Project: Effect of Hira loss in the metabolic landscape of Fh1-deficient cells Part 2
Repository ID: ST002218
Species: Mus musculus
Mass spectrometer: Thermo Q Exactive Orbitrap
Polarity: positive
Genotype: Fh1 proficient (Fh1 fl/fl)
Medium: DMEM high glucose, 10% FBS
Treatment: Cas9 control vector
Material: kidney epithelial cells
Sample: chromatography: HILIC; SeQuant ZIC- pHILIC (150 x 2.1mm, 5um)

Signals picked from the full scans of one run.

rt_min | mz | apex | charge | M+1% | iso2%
1.34 | 205.143 | 3.2e5 | - | - | -
1.34 | 776.609 | 2.9e5 | - | - | -
1.36 | 359.164 | 9.2e5 | - | - | -
1.36 | 406.352 | 9.0e5 | - | - | -
1.36 | 277.180 | 5.9e5 | - | - | -
1.36 | 824.484 | 4.9e5 | - | - | -
1.36 | 775.637 | 4.8e5 | - | - | -
1.36 | 673.412 | 4.5e5 | - | - | -
1.36 | 428.301 | 4.5e5 | - | - | -
1.36 | 695.424 | 4.2e5 | - | - | -
1.36 | 591.345 | 3.5e5 | - | - | -
1.38 | 219.173 | 1.4e6 | 1 | 18 | -
1.38 | 736.432 | 1.3e6 | 1 | 33 | -
1.38 | 107.049 | 1.0e6 | - | - | -
1.38 | 608.386 | 9.2e5 | - | - | -
1.38 | 540.832 | 9.2e5 | 2 | 46 | -
1.38 | 429.249 | 8.7e5 | - | - | -
1.38 | 399.247 | 8.2e5 | 2 | 41 | -
1.38 | 235.190 | 7.1e5 | - | - | -
1.38 | 273.184 | 6.4e5 | - | - | -
1.38 | 446.274 | 6.3e5 | - | - | -
1.38 | 500.322 | 5.9e5 | - | - | -
1.38 | 310.222 | 5.8e5 | - | - | -
1.38 | 384.295 | 5.6e5 | - | - | -
1.38 | 652.411 | 4.7e5 | - | - | -
1.38 | 370.331 | 4.7e5 | - | - | -
1.38 | 570.355 | 4.5e5 | - | - | -
1.38 | 330.156 | 3.4e5 | - | - | -
1.38 | 376.190 | 3.3e5 | - | - | -
1.38 | 227.200 | 2.9e5 | - | - | -
1.41 | 518.317 | 1.2e6 | - | - | -
1.41 | 380.337 | 1.1e6 | - | - | -
1.41 | 293.195 | 1.0e6 | - | - | -
1.41 | 363.310 | 9.7e5 | - | - | -
1.41 | 780.457 | 8.5e5 | 1 | 50 | -
1.41 | 546.355 | 7.9e5 | - | - | -
1.41 | 502.293 | 7.8e5 | - | - | -
1.41 | 474.292 | 6.5e5 | 2 | 59 | -
1.41 | 345.185 | 6.1e5 | - | - | -
1.41 | 430.280 | 5.5e5 | - | - | -
